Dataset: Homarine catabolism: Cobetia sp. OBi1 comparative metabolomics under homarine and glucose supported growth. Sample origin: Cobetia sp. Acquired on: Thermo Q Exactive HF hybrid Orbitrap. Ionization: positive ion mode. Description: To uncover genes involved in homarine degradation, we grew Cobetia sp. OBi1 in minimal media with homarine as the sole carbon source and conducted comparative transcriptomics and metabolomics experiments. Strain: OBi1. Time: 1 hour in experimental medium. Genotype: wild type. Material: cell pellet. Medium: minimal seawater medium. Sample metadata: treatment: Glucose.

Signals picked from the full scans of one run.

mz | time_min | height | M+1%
159.076 | 11.06 | 4.7e8 | 7
160.074 | 11.06 | 3.7e6 | 6
181.058 | 11.06 | 1.8e6 | -
217.130 | 11.06 | 1.7e6 | 12
95.061 | 11.06 | 7.5e5 | -
88.113 | 11.06 | 9.7e4 | -
237.054 | 11.07 | 2.6e5 | -
114.079 | 11.07 | 9.8e4 | -
129.066 | 11.09 | 6.0e6 | 5
158.971 | 11.09 | 3.2e5 | -
159.180 | 11.09 | 2.0e5 | -
158.929 | 11.09 | 1.9e5 | -
289.187 | 11.09 | 1.6e5 | -
61.040 | 11.09 | 1.4e5 | -
158.560 | 11.12 | 1.5e5 | -
233.915 | 11.12 | 1.5e5 | -
159.596 | 11.12 | 1.2e5 | -
664.117 | 11.13 | 1.1e6 | 26
686.099 | 11.16 | 1.5e5 | -
235.913 | 11.16 | 1.2e5 | -
144.982 | 11.18 | 2.1e6 | -
106.050 | 11.18 | 1.1e6 | 4
64.016 | 11.18 | 4.7e5 | -
355.074 | 11.18 | 2.6e5 | -
105.043 | 11.18 | 1.5e5 | -
158.077 | 11.18 | 1.3e5 | -
234.077 | 11.18 | 1.2e5 | -
62.061 | 11.23 | 6.5e5 | -
212.053 | 11.23 | 6.4e5 | 8
161.092 | 11.26 | 2.5e5 | -
296.046 | 11.26 | 2.3e5 | -
143.081 | 11.28 | 3.6e7 | 6
190.071 | 11.28 | 1.0e6 | 8
144.079 | 11.28 | 2.1e5 | -
235.129 | 11.28 | 1.7e5 | -
309.041 | 11.28 | 1.6e5 | -
136.062 | 11.28 | 1.0e5 | -
238.045 | 11.29 | 6.7e5 | 6
233.113 | 11.29 | 1.1e5 | -
195.003 | 11.29 | 9.9e4 | -
216.063 | 11.34 | 3.7e6 | 5
146.092 | 11.34 | 4.6e5 | -
198.053 | 11.34 | 1.6e5 | -
170.042 | 11.34 | 1.4e5 | -
431.119 | 11.34 | 1.3e5 | 13
172.061 | 11.38 | 1.7e5 | -
212.095 | 11.40 | 1.6e6 | 8
317.083 | 11.40 | 1.0e5 | -
398.041 | 11.40 | 9.1e4 | -
90.055 | 11.41 | 6.7e5 | -
147.965 | 11.41 | 1.6e5 | -
148.154 | 11.41 | 1.0e5 | -
151.068 | 11.41 | 9.5e4 | -
84.045 | 11.43 | 2.3e7 | 5
226.038 | 11.43 | 2.6e5 | -
148.193 | 11.43 | 9.7e4 | -
102.055 | 11.44 | 8.2e6 | 5
76.040 | 11.44 | 2.5e5 | -
80.050 | 11.44 | 2.4e5 | -
107.061 | 11.44 | 1.3e5 | -
85.042 | 11.44 | 9.2e4 | -
148.060 | 11.46 | 1.8e8 | 6
130.050 | 11.46 | 3.9e7 | 6
171.077 | 11.46 | 3.7e6 | 7
149.058 | 11.46 | 6.3e5 | -
175.108 | 11.46 | 6.0e5 | 7
85.029 | 11.46 | 4.1e5 | -
295.114 | 11.46 | 3.6e5 | -
131.034 | 11.46 | 3.5e5 | -
125.071 | 11.46 | 1.7e5 | -
194.085 | 11.46 | 1.6e5 | -
147.593 | 11.46 | 1.5e5 | -
148.530 | 11.46 | 1.3e5 | -
158.081 | 11.47 | 2.0e5 | -
131.047 | 11.47 | 1.5e5 | -
82.066 | 11.47 | 1.4e5 | -
128.071 | 11.47 | 9.9e4 | -
143.081 | 11.50 | 1.7e8 | 6
159.077 | 11.50 | 1.3e7 | 6
118.087 | 11.50 | 3.1e6 | -
144.079 | 11.50 | 1.2e6 | -
161.092 | 11.50 | 8.2e5 | -
73.077 | 11.50 | 6.7e5 | -
60.045 | 11.50 | 5.8e5 | -
101.071 | 11.50 | 4.7e5 | -
111.092 | 11.50 | 3.6e5 | -
98.072 | 11.50 | 3.6e5 | -
60.058 | 11.50 | 2.4e5 | -
136.062 | 11.50 | 2.0e5 | -
68.050 | 11.50 | 1.5e5 | -
87.092 | 11.50 | 1.3e5 | -
90.092 | 11.50 | 1.2e5 | -
85.077 | 11.50 | 1.2e5 | -
190.108 | 11.50 | 1.0e5 | -
116.071 | 11.50 | 9.8e4 | -
97.077 | 11.52 | 2.6e6 | -
112.051 | 11.52 | 1.3e5 | -
104.071 | 11.54 | 8.6e6 | 4
86.061 | 11.54 | 1.4e6 | 4
87.045 | 11.54 | 1.2e6 | 5
